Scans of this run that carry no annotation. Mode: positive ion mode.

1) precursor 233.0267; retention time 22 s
M/Z = 111.042 126.911 130.090 162.004 164.048 164.981 172.994 176.942 178.055 179.005 193.033 193.935 216.968 233.026
Rel. Int. = 99 118 165 104 137 118 94 108 127 207 108 137 108 999

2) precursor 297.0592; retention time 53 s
M/Z = 105.032 123.046 130.053 147.044 151.023 165.063 186.122 189.059 191.071 199.038 233.030 235.069 240.927 295.169
Rel. Int. = 999 118 113 113 118 113 143 130 118 113 160 118 134 113

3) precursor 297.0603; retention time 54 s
M/Z = 84.938 105.032 106.034 133.977 149.055 177.054 189.999 223.939 252.024 252.969 259.898 264.026 265.982 289.093
Rel. Int. = 88 999 114 122 129 125 103 114 118 107 144 92 92 92

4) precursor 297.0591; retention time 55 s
M/Z = 102.022 105.033 106.040 123.042 149.061 175.023 177.052 217.085 230.013 232.948 243.030 248.996 258.981 268.000
Rel. Int. = 79 999 95 82 76 74 158 97 100 74 84 76 113 84

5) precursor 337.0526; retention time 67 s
M/Z = 188.967 199.116 205.092 227.857 314.012 318.882 319.046 322.127 335.130 337.054
Rel. Int. = 61 52 94 61 61 61 140 125 70 999

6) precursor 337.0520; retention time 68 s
M/Z = 86.094 128.045 137.014 192.039 205.093 219.120 306.045 337.053
Rel. Int. = 64 59 56 98 51 54 100 999

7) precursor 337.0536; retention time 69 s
M/Z = 105.024 147.041 162.047 163.037 177.009 177.056 192.996 201.127 208.956 245.098 277.115 296.210 319.034 337.053
Rel. Int. = 47 42 36 57 36 78 36 35 36 36 45 40 52 999

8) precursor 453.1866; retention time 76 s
M/Z = 121.065 136.075 141.976 153.081 161.075 205.134 231.029 238.978 248.137 285.166 389.180 391.995 409.199 453.183
Rel. Int. = 119 137 119 155 155 237 137 110 137 123 114 150 110 999

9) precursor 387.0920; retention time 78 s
M/Z = 103.056 117.032 120.081 134.035 143.021 145.028 149.061 150.053 168.066 177.053 178.056 180.061 357.091 385.140
Rel. Int. = 31 114 33 31 23 222 52 25 32 999 145 25 23 26

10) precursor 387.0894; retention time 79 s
M/Z = 117.031 118.030 120.071 133.029 145.027 145.160 146.029 149.059 177.054 178.056 187.095 207.051 227.082 301.074
Rel. Int. = 60 22 27 27 250 27 57 38 999 141 23 23 21 21

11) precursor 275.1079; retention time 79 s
M/Z = 83.046 112.071 144.100 147.043 186.092 188.073 196.918 197.016 201.004 203.140 223.062 258.091 267.014 275.109
Rel. Int. = 118 74 521 86 78 71 86 71 118 82 121 102 74 999

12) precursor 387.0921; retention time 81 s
M/Z = 83.051 89.034 117.032 118.038 122.063 145.028 146.028 150.062 177.014 177.053 178.057 179.056 285.007 371.235
Rel. Int. = 34 35 76 48 30 206 55 29 30 999 143 34 33 36

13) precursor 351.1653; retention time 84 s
M/Z = 145.026 155.071 155.108 171.136 175.119 176.124 177.036 177.061 178.049 179.028 199.025 317.117 336.108 351.161
Rel. Int. = 220 68 53 57 184 55 70 235 59 70 68 123 59 999

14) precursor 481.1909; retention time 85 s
M/Z = 134.036 145.027 177.012 177.061 195.992 220.954 239.021 261.138 284.999 319.138 377.131 378.015 423.001 424.187
Rel. Int. = 138 160 155 226 155 177 138 265 166 999 171 155 155 166

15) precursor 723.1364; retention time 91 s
M/Z = 145.028 171.125 177.049 178.052 199.039 233.031 337.055 343.026 409.071 409.180 410.083 479.689 584.780 619.071
Rel. Int. = 573 146 411 198 254 210 161 109 999 101 221 131 97 105

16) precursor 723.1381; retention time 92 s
M/Z = 145.027 177.054 178.054 213.150 233.025 273.016 287.105 337.050 384.060 387.094 409.075 410.078 573.134 640.740
Rel. Int. = 203 497 145 121 632 111 111 459 154 121 999 463 135 121

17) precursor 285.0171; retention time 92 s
M/Z = 105.031 108.043 123.039 129.100 136.075 143.130 145.029 156.010 171.096 177.058 183.027 195.035 263.023 267.010
Rel. Int. = 367 266 140 137 113 116 199 999 153 620 107 101 128 137

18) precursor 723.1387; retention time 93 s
M/Z = 145.038 177.054 199.035 225.168 233.021 275.985 337.049 371.093 409.074 410.083 411.084 506.048 542.875 595.094
Rel. Int. = 143 408 184 107 191 103 489 103 999 235 151 103 103 95

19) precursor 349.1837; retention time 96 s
M/Z = 109.064 120.080 123.117 133.098 158.000 171.138 184.096 189.090 211.094 216.076 241.974 248.085 272.106 349.184
Rel. Int. = 47 49 45 81 55 78 49 53 57 53 47 66 45 999

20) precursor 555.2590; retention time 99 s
M/Z = 85.048 145.057 197.959 261.085 371.236 399.151 405.055 497.120 503.315 509.228 552.954 553.217 553.671 555.263
Rel. Int. = 85 62 54 100 69 69 59 56 56 56 74 205 56 999

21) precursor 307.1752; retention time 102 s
M/Z = 117.033 127.042 131.130 138.046 145.030 145.061 158.054 159.111 177.054 231.049 247.186 248.127 290.144 307.179
Rel. Int. = 72 111 147 90 199 90 126 90 999 75 84 90 66 885

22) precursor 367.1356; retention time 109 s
M/Z = 96.089 98.975 105.038 123.118 175.041 177.004 179.074 196.038 207.062 231.045 263.128 305.140 325.073 367.136
Rel. Int. = 83 99 99 86 133 83 74 92 96 92 534 108 96 999

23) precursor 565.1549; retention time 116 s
M/Z = 177.055 283.061 284.067 291.035 313.073 314.068 337.072 397.091 415.099 433.113 434.119 481.207 563.269 565.160
Rel. Int. = 142 362 230 253 903 261 211 196 327 999 245 158 235 826

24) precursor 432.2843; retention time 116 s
M/Z = 86.085 89.058 127.042 133.084 221.143 231.050 303.091 313.070 327.198 388.208 398.095 415.104 415.251 416.263
Rel. Int. = 116 310 215 182 215 124 136 157 136 136 145 132 999 157

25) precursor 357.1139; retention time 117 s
M/Z = 86.094 109.027 115.080 121.105 176.981 199.091 201.005 207.079 234.983 245.062 247.081 313.130 355.178 357.115
Rel. Int. = 137 115 147 156 96 92 110 87 110 110 105 147 87 999

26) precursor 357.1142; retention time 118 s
M/Z = 87.005 128.044 131.061 147.045 147.120 163.080 177.056 191.051 208.066 211.154 243.051 271.051 336.133 357.115
Rel. Int. = 54 56 54 114 64 56 120 66 69 56 79 60 58 999

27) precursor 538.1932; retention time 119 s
M/Z = 119.047 124.075 134.059 150.093 151.091 152.072 170.080 175.037 193.122 207.064 208.068 351.107 520.228 538.190
Rel. Int. = 145 241 171 113 102 305 610 238 113 715 256 119 107 999

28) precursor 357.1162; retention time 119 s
M/Z = 79.055 126.009 131.088 133.024 149.105 242.083 264.082 291.091 306.053 313.119 342.226 354.996 355.100 357.117
Rel. Int. = 51 64 53 78 46 48 60 51 62 117 53 53 57 999

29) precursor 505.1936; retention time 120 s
M/Z = 105.016 119.046 133.022 147.045 171.958 175.035 201.057 207.064 208.070 245.054 281.054 457.148 489.190 503.212
Rel. Int. = 57 77 58 99 57 290 71 999 283 55 71 57 62 312

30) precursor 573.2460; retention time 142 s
M/Z = 160.070 175.038 183.079 207.067 208.070 271.064 322.152 333.205 338.138 366.126 399.040 438.163 570.326 573.237
Rel. Int. = 175 111 111 549 123 470 107 111 119 191 111 111 111 999

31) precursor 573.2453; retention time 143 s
M/Z = 147.068 160.071 164.040 175.037 177.084 207.066 208.073 271.064 277.121 377.076 438.174 529.637 570.343 573.243
Rel. Int. = 77 122 111 224 79 253 77 255 77 99 122 79 108 999

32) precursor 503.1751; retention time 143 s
M/Z = 87.051 91.055 119.044 147.046 148.050 173.135 175.037 207.065 208.056 337.108 369.113 381.050 425.454 437.025
Rel. Int. = 61 78 47 202 47 64 176 999 59 80 154 47 64 53

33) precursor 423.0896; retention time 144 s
M/Z = 85.027 143.033 176.066 219.080 241.006 241.073 246.064 249.080 262.131 271.048 383.075 416.054 421.191 423.093
Rel. Int. = 95 95 118 95 103 103 118 125 118 125 95 110 95 999

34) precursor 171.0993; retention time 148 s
M/Z = 84.957 96.089 130.969 146.996 147.031 171.099
Rel. Int. = 91 87 82 82 123 999

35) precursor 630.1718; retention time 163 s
M/Z = 85.028 153.016 207.062 286.049 301.067 303.087 304.090 344.020 345.096 413.117 449.146 465.113 465.137 476.125
Rel. Int. = 233 762 276 222 610 999 260 245 206 214 385 260 369 187

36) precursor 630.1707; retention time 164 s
M/Z = 85.028 153.016 177.054 301.060 303.085 304.090 331.057 358.023 359.043 377.057 449.140 465.142 476.113 483.135
Rel. Int. = 168 414 293 131 999 261 104 96 143 136 146 182 377 92

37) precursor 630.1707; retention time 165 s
M/Z = 85.027 153.016 177.054 303.086 304.086 331.103 377.055 419.061 449.144 465.133 476.113 477.115 521.086 630.169
Rel. Int. = 116 324 119 999 296 96 115 92 143 192 413 176 89 141

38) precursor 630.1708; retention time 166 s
M/Z = 129.056 149.064 153.018 177.054 303.086 331.100 341.040 359.043 377.052 395.065 419.065 449.147 476.116 477.130
Rel. Int. = 94 91 219 185 999 203 94 146 111 110 92 143 202 143

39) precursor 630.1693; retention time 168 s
M/Z = 129.054 201.035 286.048 301.072 302.077 303.088 304.089 331.088 375.038 393.060 394.053 395.065 463.119 476.173
Rel. Int. = 220 147 252 999 206 192 170 160 174 206 174 174 316 192

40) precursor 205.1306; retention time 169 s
M/Z = 119.062 136.054 145.122 175.028 178.133 179.071 179.116 181.990 196.037 196.129 205.133
Rel. Int. = 72 54 57 72 52 39 41 50 52 44 999

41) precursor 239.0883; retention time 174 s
M/Z = 97.026 97.990 119.052 137.060 147.046 159.123 162.076 201.129 207.073 207.162 211.128 218.979 234.159 239.085
Rel. Int. = 97 85 97 69 117 93 85 73 117 93 77 81 117 999

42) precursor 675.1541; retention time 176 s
M/Z = 133.063 149.093 177.055 271.156 299.085 323.103 343.119 349.125 359.153 494.182 614.099 673.251 673.345 675.159
Rel. Int. = 143 296 179 130 139 125 121 305 170 143 116 134 161 999

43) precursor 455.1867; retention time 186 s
M/Z = 149.096 149.134 209.060 238.052 254.105 274.905 339.130 343.129 345.086 351.144 359.028 369.152 448.826 455.188
Rel. Int. = 195 114 119 110 110 97 114 106 97 123 119 631 135 999

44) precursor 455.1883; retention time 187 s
M/Z = 133.100 175.079 186.965 191.064 207.141 233.122 241.092 271.034 289.055 332.041 351.157 369.152 405.154 455.186
Rel. Int. = 111 100 132 107 193 104 93 100 100 172 115 519 125 999

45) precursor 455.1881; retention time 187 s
M/Z = 149.072 177.057 191.139 201.043 209.094 209.153 348.421 369.154 370.165 381.031 396.149 400.075 439.200 455.187
Rel. Int. = 108 121 166 104 114 111 140 290 127 111 104 104 131 999

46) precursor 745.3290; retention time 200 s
M/Z = 120.086 194.135 208.066 277.146 324.184 420.125 424.147 448.134 484.237 523.200 714.168 715.392 717.334 745.323
Rel. Int. = 158 110 114 136 140 153 162 114 114 136 131 149 228 999

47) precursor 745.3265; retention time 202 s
M/Z = 116.073 120.042 207.070 279.174 309.096 316.130 355.123 393.247 590.647 603.259 691.642 717.340 718.333 745.330
Rel. Int. = 154 129 146 137 137 137 233 133 158 150 154 179 221 999

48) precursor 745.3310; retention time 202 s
M/Z = 127.038 145.070 177.053 207.059 238.155 288.131 317.164 333.162 412.078 435.229 717.344 728.326 743.340 745.331
Rel. Int. = 103 96 101 82 84 80 87 77 80 108 192 155 117 999

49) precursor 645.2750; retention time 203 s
M/Z = 115.065 121.104 143.087 145.039 165.065 207.064 294.158 305.251 309.210 331.091 395.296 441.092 483.223 645.276
Rel. Int. = 93 83 90 90 96 93 90 93 86 96 110 116 110 999

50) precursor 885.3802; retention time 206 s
M/Z = 146.057 148.083 157.093 193.050 198.106 207.063 223.060 246.084 286.111 330.145 339.162 377.174 882.425 885.383
Rel. Int. = 90 113 190 80 82 229 80 82 82 280 82 82 92 999

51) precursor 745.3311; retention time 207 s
M/Z = 146.065 163.077 174.052 179.106 271.117 316.131 413.179 532.254 620.291 674.290 717.334 718.340 743.184 745.331
Rel. Int. = 73 66 90 66 76 76 112 96 93 89 222 73 64 999

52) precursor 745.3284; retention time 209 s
M/Z = 141.100 146.065 167.068 189.123 212.139 272.174 347.073 413.181 417.195 435.172 717.341 718.355 743.182 745.332
Rel. Int. = 185 148 134 112 112 116 116 286 174 177 250 123 221 999

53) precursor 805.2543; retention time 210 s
M/Z = 135.044 147.060 149.057 153.018 153.055 177.051 179.034 195.063 205.126 306.110 497.145 498.152 499.139 521.145
Rel. Int. = 134 92 107 200 126 87 117 432 70 94 999 379 83 170

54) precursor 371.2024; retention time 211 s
M/Z = 81.071 161.064 177.055 207.067 208.073 219.017 257.096 257.151 262.129 289.080 317.884 353.212 369.141 371.203
Rel. Int. = 112 73 78 134 92 102 83 90 90 87 75 102 75 999

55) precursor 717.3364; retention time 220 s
M/Z = 129.059 148.075 183.065 237.166 243.099 269.155 288.142 339.119 465.717 528.870 546.483 646.316 689.338 717.338
Rel. Int. = 174 150 203 150 150 174 251 154 164 154 154 164 198 999

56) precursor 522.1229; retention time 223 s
M/Z = 199.141 230.035 238.195 274.070 275.078 282.125 297.118 438.909 446.799 462.456 478.233 481.262 511.669 522.120
Rel. Int. = 93 101 78 912 151 81 153 90 101 96 81 87 84 999

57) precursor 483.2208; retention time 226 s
M/Z = 133.098 173.132 182.067 204.043 212.986 215.107 259.058 297.951 323.046 330.029 339.118 474.704 478.316 483.217
Rel. Int. = 169 117 82 109 82 152 122 87 143 100 122 126 126 999

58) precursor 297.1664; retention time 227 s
M/Z = 81.068 105.033 123.114 158.043 164.009 177.007 177.117 183.046 202.100 209.043 275.109 291.154 295.062 297.165
Rel. Int. = 173 202 108 108 124 104 118 131 209 118 104 104 127 999

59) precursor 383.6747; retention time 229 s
M/Z = 207.050 239.111 240.100 254.082 258.094 262.137 267.123 298.122 332.698 360.666 362.656 369.164 374.668 383.676
Rel. Int. = 56 61 54 50 56 49 61 47 77 75 56 49 216 999

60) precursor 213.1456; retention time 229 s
M/Z = 144.002 179.147 194.157 213.148
Rel. Int. = 103 77 116 999

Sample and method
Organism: Citrus sinensis
Acquired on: maXis 4G
Preparation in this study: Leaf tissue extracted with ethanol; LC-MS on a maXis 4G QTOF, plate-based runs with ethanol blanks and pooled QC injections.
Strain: Valencia orange
Material: leaf
Extract: ethanol
Study: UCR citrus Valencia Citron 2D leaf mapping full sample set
